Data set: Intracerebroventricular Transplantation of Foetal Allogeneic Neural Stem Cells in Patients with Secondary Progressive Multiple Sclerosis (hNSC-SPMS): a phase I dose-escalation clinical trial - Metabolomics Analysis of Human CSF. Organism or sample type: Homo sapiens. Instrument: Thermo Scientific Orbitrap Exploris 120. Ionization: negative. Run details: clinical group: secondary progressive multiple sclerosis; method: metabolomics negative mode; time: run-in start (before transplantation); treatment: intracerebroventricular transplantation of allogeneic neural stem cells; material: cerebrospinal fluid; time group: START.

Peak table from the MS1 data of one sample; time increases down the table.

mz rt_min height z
821.565 2.69 1.6e5 -
121.030 2.69 1.5e5 -
786.109 2.69 1.4e5 -
143.991 2.69 1.4e5 -
149.061 2.69 1.4e5 -
820.563 2.69 1.3e5 -
179.035 2.69 1.3e5 -
156.912 2.69 1.3e5 -
750.544 2.69 1.2e5 -
275.054 2.69 1.2e5 -
179.056 2.69 1.2e5 -
828.576 2.69 1.1e5 -
934.129 2.69 1.0e5 -
594.376 2.69 9.7e4 -
383.157 2.69 9.0e4 -
107.923 2.69 8.7e4 -
585.528 2.69 8.5e4 -
365.088 2.69 8.4e4 -
241.072 2.69 7.7e4 -
358.104 2.69 1.0e6 1
227.202 2.69 8.0e5 -
281.070 2.69 6.6e5 -
731.067 2.69 6.2e5 1
830.592 2.69 2.0e5 1
785.054 2.69 1.9e5 -
116.972 2.69 1.9e5 -
778.560 2.69 1.9e5 1
557.497 2.69 1.4e5 -
285.083 2.69 1.4e5 -
241.217 2.69 1.4e5 -
768.531 2.69 1.4e5 -
89.042 2.69 1.3e5 -
171.103 2.69 1.2e5 -
135.043 2.69 1.1e5 -
819.551 2.69 1.1e5 -
266.151 2.69 1.1e5 -
787.052 2.69 1.0e5 -
574.092 2.69 9.6e4 -
129.019 2.69 9.3e4 -
850.490 2.69 9.3e4 -
825.143 2.69 8.8e4 -
284.268 2.69 8.2e4 -
161.914 2.69 8.1e4 -
367.270 2.69 7.3e4 -
221.067 2.69 6.4e4 -
391.125 2.69 2.7e5 -
143.071 2.69 7.3e4 -
431.087 2.70 5.6e5 1
136.863 2.70 3.0e5 -
149.010 2.70 6.8e5 -
463.059 2.70 4.7e5 -
587.107 2.70 2.1e5 -
669.121 2.70 6.3e4 -
300.026 2.71 1.1e6 1
389.076 2.71 6.1e5 -
298.046 2.71 4.1e5 -
431.033 2.71 4.0e5 1
65.015 2.71 3.6e5 -
167.020 2.71 2.4e5 -
315.058 2.71 2.2e5 -
391.073 2.71 1.4e5 -
884.112 2.71 8.0e4 -
585.127 2.71 7.2e4 -
248.080 2.71 4.7e5 -
649.089 2.71 1.4e5 -
535.403 2.71 1.2e5 -
598.081 2.71 1.1e5 -
412.343 2.71 1.1e5 -
582.050 2.71 9.2e4 -
282.995 2.71 8.5e4 -
255.088 2.71 7.2e4 -
521.083 2.72 1.2e6 1
789.035 2.72 7.9e5 1
581.049 2.72 1.5e5 -
595.102 2.72 1.4e5 1
649.107 2.72 9.4e4 -
761.131 2.72 8.8e4 -
651.086 2.72 8.6e4 -
599.077 2.72 8.3e4 -
655.069 2.72 1.2e5 -
207.106 2.72 8.8e4 -
224.804 2.72 6.3e4 -
821.117 2.73 1.2e6 1
857.093 2.73 9.2e5 1
672.149 2.73 1.4e5 1
366.222 2.73 9.4e4 -
720.150 2.73 8.6e4 -
147.959 2.73 1.4e5 -
403.289 2.73 7.8e4 -
876.505 2.73 6.9e4 -
361.260 2.73 6.3e5 1
417.341 2.73 4.9e5 1
265.148 2.73 4.8e5 -
68.996 2.73 4.1e5 -
609.154 2.73 2.8e5 1
417.322 2.73 1.8e5 1
353.228 2.73 1.7e5 -
701.594 2.73 1.6e5 1
225.008 2.73 1.2e5 -
279.164 2.73 1.0e5 -
341.174 2.73 9.8e4 -
648.110 2.73 9.6e4 -
535.413 2.73 9.3e4 -
955.122 2.73 8.9e4 -
536.381 2.73 8.7e4 -
115.040 2.73 8.6e4 -
966.196 2.73 7.9e4 -
129.019 2.73 7.6e4 -
571.112 2.73 7.4e4 -
965.195 2.73 7.3e4 -
451.292 2.73 7.1e4 -
730.179 2.73 7.0e4 -
160.943 2.73 6.4e4 -
557.497 2.74 1.1e6 1
645.130 2.74 5.0e5 1
351.231 2.74 4.8e5 -
463.328 2.74 3.7e5 -
136.863 2.74 3.0e5 -
449.312 2.74 2.3e5 -
785.054 2.74 1.9e5 1
303.233 2.74 1.8e5 -
657.102 2.74 8.4e4 -
291.200 2.74 8.2e4 -
900.182 2.74 1.6e5 1
689.325 2.74 1.5e5 -
323.190 2.74 1.3e5 -
261.985 2.74 9.0e4 -
660.027 2.74 7.2e4 -
903.525 2.74 6.3e4 -
412.343 2.75 2.5e5 -
93.021 2.75 1.6e5 -
151.006 2.75 6.3e4 -
873.162 2.75 1.2e6 -
372.065 2.75 1.0e6 -
898.183 2.75 6.1e5 -
89.042 2.75 1.1e5 -
398.328 2.75 9.4e4 -
739.102 2.75 9.4e4 -
798.127 2.75 7.8e4 -
121.030 2.75 6.7e4 -
655.159 2.75 6.6e4 -
221.121 2.76 4.1e5 -
879.192 2.76 1.7e5 1
725.088 2.76 1.5e5 -
241.039 2.76 1.2e5 -
817.157 2.76 8.5e4 -
373.063 2.76 8.3e5 -
836.187 2.76 4.9e5 -
685.115 2.76 1.7e5 1
74.991 2.76 8.5e4 -
797.127 2.76 8.4e4 -
669.175 2.76 7.8e4 -
761.149 2.76 6.5e4 -
597.081 2.77 1.4e6 1
633.058 2.77 9.9e5 1
896.184 2.77 8.8e5 1
874.162 2.77 5.7e5 -
899.183 2.77 3.0e5 -
838.185 2.77 1.1e5 -
613.076 2.77 1.1e5 -
660.076 2.77 1.0e5 -
314.077 2.77 1.3e6 -
584.078 2.77 1.2e6 1
149.010 2.77 7.4e5 -
561.053 2.77 5.3e5 1
299.044 2.77 3.2e5 -
951.125 2.77 2.6e5 1
316.074 2.77 1.6e5 -
525.077 2.77 1.2e5 -
298.051 2.77 1.1e5 -
403.306 2.77 1.1e5 -
740.103 2.77 7.1e4 -
432.032 2.77 6.5e4 -
895.206 2.78 2.0e5 -
226.025 2.78 9.9e4 -
133.992 2.78 6.2e4 -
577.084 2.78 1.4e6 -
655.050 2.78 6.8e5 1
595.102 2.78 6.3e5 -
302.985 2.78 6.0e5 -
493.069 2.78 4.9e5 -
451.057 2.78 4.1e5 -
435.046 2.78 3.9e5 -
819.137 2.78 2.8e5 -
584.120 2.78 2.7e5 -
597.099 2.78 2.1e5 -
880.216 2.78 2.0e5 -
80.917 2.79 5.9e5 -
449.098 2.79 3.8e5 -
683.173 2.80 1.2e6 1
575.109 2.80 1.2e6 1
835.188 2.80 1.1e6 -
543.119 2.80 1.0e6 1
391.151 2.80 5.4e5 -
579.052 2.80 1.1e6 -
551.148 2.80 9.9e5 1
550.128 2.80 5.5e5 -
590.159 2.80 5.1e5 -
549.132 2.80 4.0e5 -
837.187 2.80 3.2e5 -
581.050 2.80 3.2e5 -
465.118 2.81 1.1e6 -
525.132 2.81 1.0e6 1
449.043 2.81 6.4e5 1
125.900 2.81 2.7e5 -
445.084 2.82 9.7e5 -
136.892 2.82 7.9e5 -
446.085 2.82 4.8e5 -
135.895 2.82 3.5e5 -
87.009 2.82 2.6e5 -
300.026 2.82 4.6e5 -
802.560 2.82 3.5e5 -
882.083 2.82 1.8e5 -
453.271 2.82 3.6e5 -
716.524 2.82 3.6e5 1
468.289 2.82 2.9e5 -
248.080 2.82 2.8e5 -
299.099 2.82 2.5e5 -
236.096 2.82 2.1e5 -
372.276 2.83 1.1e6 1
255.233 2.83 8.4e5 1
519.391 2.83 7.1e5 1
533.352 2.83 4.8e5 -
750.544 2.83 4.4e5 -
742.539 2.83 3.9e5 1
473.385 2.83 3.2e5 -
407.266 2.83 2.5e5 -
136.863 2.83 2.0e5 -
163.040 2.83 1.9e5 -
465.307 2.83 1.5e5 -
239.077 2.83 5.8e5 -
443.242 2.83 5.5e5 -
593.373 2.83 4.1e5 -
587.339 2.83 3.8e5 -
283.264 2.83 3.6e5 -
733.064 2.83 3.1e5 1
818.590 2.83 3.1e5 -
953.123 2.83 3.0e5 1
88.004 2.83 2.6e5 -
613.541 2.83 2.5e5 -
151.006 2.83 2.4e5 -
749.077 2.83 2.4e5 -
512.362 2.83 2.3e5 -
441.263 2.83 2.3e5 -
803.564 2.83 2.3e5 -
585.511 2.83 2.1e5 -
844.608 2.83 1.9e5 -
845.612 2.83 1.8e5 -
445.239 2.83 1.8e5 -
180.034 2.83 1.7e5 -
326.188 2.83 1.5e5 -
118.016 2.83 1.0e5 -
778.559 2.83 9.4e4 -
120.032 2.84 2.8e5 -
893.231 2.84 2.5e5 -
895.155 2.84 2.1e5 -
965.195 2.84 1.6e5 -
373.117 2.84 1.6e5 -
659.027 2.84 1.2e6 1
785.054 2.84 9.7e5 1
595.102 2.84 4.2e5 1
65.015 2.84 2.9e5 -
524.080 2.84 2.4e5 -
372.120 2.84 2.3e5 -
449.294 2.84 1.2e5 -
160.038 2.84 1.1e5 -
93.021 2.84 1.1e5 -
279.233 2.85 4.4e5 -
613.076 2.85 3.6e5 -
367.262 2.85 3.4e5 -
387.097 2.85 2.4e5 -
636.128 2.85 2.0e5 -
739.102 2.85 1.9e5 -
423.074 2.85 1.6e5 -
797.127 2.85 1.4e5 -
132.868 2.85 1.3e6 -
92.021 2.85 4.8e5 -
537.078 2.85 3.7e5 -
136.863 2.85 3.4e5 -
614.076 2.85 2.7e5 1
101.024 2.85 2.0e5 -
166.994 2.85 1.7e5 -
201.957 2.85 1.4e5 -
135.971 2.86 2.0e5 -
92.025 2.86 6.5e5 -
93.001 2.86 3.4e5 -
103.004 2.86 2.5e5 -
892.231 2.86 2.0e5 -
665.102 2.86 1.8e5 -
315.058 2.87 1.3e6 -
74.991 2.87 9.4e5 -
317.072 2.87 9.2e5 -
118.933 2.87 8.4e5 -
74.990 2.87 3.3e5 -
316.057 2.87 3.1e5 -
647.109 2.87 2.1e5 -
141.017 2.87 1.2e6 -
225.062 2.87 1.1e6 -
241.039 2.87 9.4e5 -
285.065 2.87 9.3e5 -
359.084 2.87 5.1e5 -
99.926 2.87 4.8e5 -
275.054 2.87 3.0e5 -
285.083 2.87 2.7e5 -
161.046 2.87 2.6e5 -
118.918 2.87 2.4e5 -
114.949 2.87 2.3e5 -
373.045 2.87 1.3e6 1
300.026 2.87 4.5e5 -
931.131 2.87 3.9e5 -
584.079 2.87 3.2e5 -
821.116 2.87 2.3e5 -
550.128 2.87 2.2e5 -
511.115 2.88 1.2e6 1
857.093 2.88 6.2e5 1
449.043 2.88 6.1e5 -
805.104 2.88 4.2e5 -
724.108 2.88 3.8e5 -
565.163 2.88 3.6e5 -
127.001 2.88 2.5e5 -
119.933 2.88 1.7e5 -
671.154 2.88 1.1e6 1
551.148 2.88 8.1e5 -
859.091 2.88 6.8e5 1
78.919 2.88 4.9e5 -
597.081 2.88 3.6e5 1
723.107 2.88 3.4e5 -
301.023 2.88 3.4e5 -
160.937 2.88 3.2e5 -
611.133 2.89 6.3e5 -
136.892 2.89 9.3e5 -
221.121 2.89 2.8e5 -
325.184 2.90 8.0e5 -
731.066 2.90 6.5e5 1
443.242 2.90 3.3e5 -
818.591 2.90 2.4e5 -
822.116 2.90 2.3e5 -
236.096 2.90 2.3e5 -
614.076 2.90 2.1e5 -
793.579 2.90 1.0e5 -
519.391 2.90 7.5e5 1
803.106 2.90 5.8e5 -
534.354 2.90 2.8e5 -
583.495 2.90 2.6e5 -
611.329 2.90 2.5e5 -
557.479 2.91 1.8e5 -
803.662 2.91 3.9e5 1
227.202 2.91 1.9e5 -
701.594 2.91 1.9e5 1
618.485 2.91 1.5e5 -
454.274 2.91 1.1e5 -
467.287 2.91 1.2e6 1
742.539 2.91 9.9e5 1
473.385 2.91 9.4e5 1
533.352 2.91 9.4e5 -
716.524 2.91 8.2e5 1
750.544 2.91 7.9e5 1
701.521 2.91 7.8e5 1
283.264 2.91 7.5e5 1
427.200 2.91 5.5e5 -
627.521 2.91 5.4e5 1
613.541 2.91 5.1e5 1
407.266 2.91 4.8e5 -
253.217 2.91 4.5e5 1
585.510 2.91 4.3e5 -
778.577 2.91 3.9e5 1
449.258 2.91 3.9e5 -
776.560 2.91 3.7e5 1
701.503 2.91 3.6e5 -
846.620 2.91 3.1e5 -
845.616 2.91 2.9e5 -
465.307 2.91 2.6e5 -
551.363 2.91 2.2e5 -
700.529 2.91 1.7e5 -
584.498 2.91 1.6e5 -
677.449 2.91 1.3e5 -
171.103 2.91 1.1e5 -
893.156 2.92 1.4e6 -
894.157 2.92 1.3e6 1
279.233 2.92 1.2e6 1
593.373 2.92 4.2e5 1
537.078 2.92 3.7e5 -
611.384 2.92 2.4e5 -
617.482 2.92 2.1e5 -
660.568 2.92 1.9e5 -
898.153 2.92 1.5e5 1
726.545 2.92 1.4e5 -
149.061 2.92 1.3e5 -
309.174 2.92 1.2e5 -
589.336 2.92 1.1e5 -
446.085 2.92 8.9e4 -
609.510 2.92 4.7e5 1
431.033 2.92 3.0e5 1
163.040 2.92 1.5e5 -
128.035 2.92 1.3e5 -
121.030 2.92 1.1e5 -
883.081 2.92 6.6e4 -
136.863 2.93 2.3e5 -
312.172 2.93 1.9e5 -
88.004 2.93 1.8e5 -
